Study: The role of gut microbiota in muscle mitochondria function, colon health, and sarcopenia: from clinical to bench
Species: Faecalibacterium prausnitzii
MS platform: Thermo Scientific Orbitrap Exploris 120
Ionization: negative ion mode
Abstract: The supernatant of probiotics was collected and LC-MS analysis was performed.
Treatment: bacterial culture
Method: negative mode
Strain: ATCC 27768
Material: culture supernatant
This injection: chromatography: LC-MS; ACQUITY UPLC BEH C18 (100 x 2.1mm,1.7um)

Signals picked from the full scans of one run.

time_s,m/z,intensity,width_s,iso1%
265,512.8,1.5e5,5,-
265,476.7,1.3e5,5,-
266,672.2,9.7e5,3,-
266,335.6,7.0e5,3,-
266,816.8,4.8e5,3,-
266,433.1,4.6e5,5,-
266,770.2,3.7e5,3,-
266,184.0,1.4e5,3,-
266,335.2,1.3e5,4,-
267,389.1,1.8e6,3,12
267,604.2,1.4e6,3,26
267,429.7,1.2e6,3,-
267,816.3,7.1e5,3,26
267,596.2,7.1e5,3,-
267,477.1,5.0e5,3,-
267,617.2,4.8e5,3,-
267,628.1,4.2e5,4,-
267,430.2,4.2e5,3,-
267,308.1,3.7e5,3,-
267,449.2,3.4e5,3,-
267,860.4,3.1e5,2,-
267,521.2,2.7e5,3,-
267,475.2,2.6e5,5,-
267,412.9,2.4e5,6,-
267,774.3,2.0e5,4,-
267,660.3,1.8e5,3,-
267,487.1,1.7e5,3,-
267,773.9,1.7e5,3,-
267,439.1,1.6e5,7,-
267,453.7,1.5e5,5,-
267,486.7,1.3e5,3,-
267,1096.5,1.2e5,3,-
267,461.1,3.3e5,3,-
267,486.2,2.1e5,3,-
267,660.8,1.5e5,5,-
267,372.2,1.4e5,4,-
267,490.7,1.3e5,3,-
267,525.2,1.2e5,4,-
267,728.3,1.1e5,7,-
268,503.2,1.9e6,8,-
